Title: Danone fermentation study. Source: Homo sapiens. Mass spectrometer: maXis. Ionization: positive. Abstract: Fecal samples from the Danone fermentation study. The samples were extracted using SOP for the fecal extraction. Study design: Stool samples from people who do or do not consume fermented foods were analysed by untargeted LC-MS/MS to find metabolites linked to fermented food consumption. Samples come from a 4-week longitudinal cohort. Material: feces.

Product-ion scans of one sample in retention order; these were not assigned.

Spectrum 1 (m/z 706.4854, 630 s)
mz,intensity
706.4841,100
704.8292,8
704.4905,7
704.1494,8
703.8133,5
365.1366,9
186.1235,3
117.0905,5
87.0443,3
81.0314,3

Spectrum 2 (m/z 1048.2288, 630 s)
mz,intensity
1048.2238,100
1046.7053,56
1046.2504,7
1045.7606,12
1045.2528,20
1044.7211,16
1044.2275,9
1024.7028,5
117.0897,5
87.0438,8

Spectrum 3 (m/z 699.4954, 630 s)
mz,intensity
696.4656,85
505.3404,56
447.2958,79
438.2869,84
389.2514,61
267.1794,84
175.1320,48
117.0903,100
99.0798,47
81.0308,48

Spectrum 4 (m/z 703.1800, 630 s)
mz,intensity
563.3826,54
447.2919,68
389.2574,62
365.1379,100
305.8698,56
233.1768,56
117.0909,58
99.0827,53
87.0432,76
81.0315,46

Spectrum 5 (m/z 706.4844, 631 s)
mz,intensity
706.4856,100
704.8297,8
704.4974,6
704.1517,5
703.8136,3
467.3087,3
365.1355,8
175.1326,4
117.0908,3
87.0427,3

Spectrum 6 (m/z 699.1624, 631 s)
mz,intensity
554.3763,88
505.3348,71
496.3296,100
467.3096,73
447.2997,83
438.2834,73
380.2458,100
273.1839,66
267.1778,76
117.0886,90

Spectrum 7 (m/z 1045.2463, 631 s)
mz,intensity
1045.2489,100
1024.1954,22
854.5933,18
737.5075,18
707.1658,17
679.4600,20
563.3777,21
389.2504,18
273.1871,16
87.0439,36

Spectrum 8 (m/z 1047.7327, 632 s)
mz,intensity
1047.7268,100
1045.7548,13
1045.2439,11
1044.7339,8
1044.2205,6
795.5500,5
621.4164,3
447.2942,4
115.0783,3
87.0430,7

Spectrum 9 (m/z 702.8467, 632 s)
mz,intensity
699.4625,64
679.4568,82
505.3333,58
447.2915,85
389.2508,55
365.1352,83
267.1761,68
186.1246,74
117.0920,100
99.0817,55

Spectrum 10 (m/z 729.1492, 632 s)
mz,intensity
727.4778,56
726.5976,20
725.5920,14
725.4816,28
707.1634,26
706.8137,32
706.4837,46
706.1551,69
686.4421,56
685.4352,100

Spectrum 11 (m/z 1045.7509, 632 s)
mz,intensity
1045.7439,100
1023.7003,24
911.5990,18
737.5095,23
679.4585,20
622.4225,19
621.4225,20
157.1213,18
87.0433,31
81.0294,19

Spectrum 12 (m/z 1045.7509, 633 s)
mz,intensity
1045.7496,100
1044.2273,50
1043.2933,20
853.5795,21
795.5488,24
737.5309,17
737.5001,20
679.4545,17
621.4160,21
87.0442,35

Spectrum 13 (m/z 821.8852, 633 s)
mz,intensity
821.8899,100
820.2394,32
819.9025,25
818.9332,11
818.5967,10
803.2249,17
802.8708,13
706.1471,9
229.1511,10
87.0429,10

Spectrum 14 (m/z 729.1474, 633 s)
mz,intensity
727.4767,59
726.1605,17
725.8246,27
725.5034,27
707.1546,22
706.8181,36
706.4836,52
706.1490,35
686.4419,46
685.4380,100

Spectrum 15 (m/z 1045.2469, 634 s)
mz,intensity
1045.2501,100
911.6247,22
796.5480,19
795.5446,32
737.5051,17
679.4630,31
621.4288,29
563.3759,20
117.0906,36
99.0810,31

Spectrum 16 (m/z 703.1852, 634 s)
mz,intensity
699.4836,73
679.4545,83
621.4190,72
467.3072,70
447.2975,73
409.2697,64
365.1359,71
305.8746,68
175.1333,73
117.0906,100

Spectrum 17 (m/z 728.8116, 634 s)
mz,intensity
725.8220,34
725.5969,16
725.4992,25
725.1553,33
707.1621,18
706.8191,61
706.4860,81
706.1578,71
686.4495,44
685.4391,100

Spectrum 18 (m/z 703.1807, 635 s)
mz,intensity
699.4741,67
621.4170,51
505.3373,71
447.2941,71
438.2889,51
365.1376,85
325.2188,65
305.8732,100
117.0911,80
99.0808,64

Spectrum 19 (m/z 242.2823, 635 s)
mz,intensity
242.2847,100
226.1548,3
200.0661,3
195.1557,3
174.9330,4
161.9707,3
132.9866,3
90.9769,3
87.9734,2
85.0999,6

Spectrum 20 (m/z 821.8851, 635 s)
mz,intensity
821.8878,100
820.3163,10
820.2341,21
819.9075,27
818.9069,8
803.8859,9
803.2329,10
706.1617,13
175.1344,9
87.0443,23

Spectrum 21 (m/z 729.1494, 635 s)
mz,intensity
727.4742,85
726.1629,30
725.8357,60
725.5904,32
725.4902,48
706.8120,42
706.4850,91
706.1440,82
686.4357,45
685.4366,100

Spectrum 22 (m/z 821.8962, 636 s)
mz,intensity
821.8887,100
820.2307,45
819.9013,37
818.9217,7
803.5497,8
803.2305,13
802.8759,7
706.4883,8
632.4136,8
87.0441,20

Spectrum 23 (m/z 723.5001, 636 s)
mz,intensity
723.5045,16
721.5082,29
721.4488,17
720.5079,14
706.4866,15
706.1454,18
704.4736,11
686.4400,49
685.4402,100
87.0441,25

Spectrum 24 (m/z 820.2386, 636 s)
mz,intensity
820.2337,100
818.5815,56
818.2336,37
816.5719,68
816.0716,32
802.8983,36
785.5021,32
706.1383,33
258.1657,22
87.0443,78

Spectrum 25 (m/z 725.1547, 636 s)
mz,intensity
725.1535,99
723.5007,22
721.4688,16
707.1569,17
706.8242,40
706.4855,52
706.1486,44
687.4471,14
686.4404,41
685.4374,100

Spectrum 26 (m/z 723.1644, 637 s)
mz,intensity
723.1630,21
721.4959,17
720.4708,15
706.1405,10
686.4393,32
685.4371,100
283.2649,10
186.1230,11
117.0902,11
87.0444,21

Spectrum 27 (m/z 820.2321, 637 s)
mz,intensity
820.2315,100
818.5814,53
817.5811,19
816.5674,35
816.0534,27
806.2193,20
752.5365,20
438.2817,22
203.1284,19
87.0456,50

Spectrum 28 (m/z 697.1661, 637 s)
mz,intensity
525.3489,62
496.3289,61
447.2904,80
438.2946,81
409.2706,83
389.2509,69
380.2474,61
247.8334,100
244.1688,83
175.1325,75

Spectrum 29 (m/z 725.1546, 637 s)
mz,intensity
725.1534,100
723.5010,23
723.1644,24
706.8204,20
706.4908,22
706.1521,30
687.4459,9
686.4396,24
685.4344,56
87.0443,11

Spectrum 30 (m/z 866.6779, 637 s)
mz,intensity
866.6729,100
864.9276,7
864.6835,7
864.5828,19
863.6740,5
863.5719,17
707.8303,5
706.1577,8
500.3297,7
157.1211,4
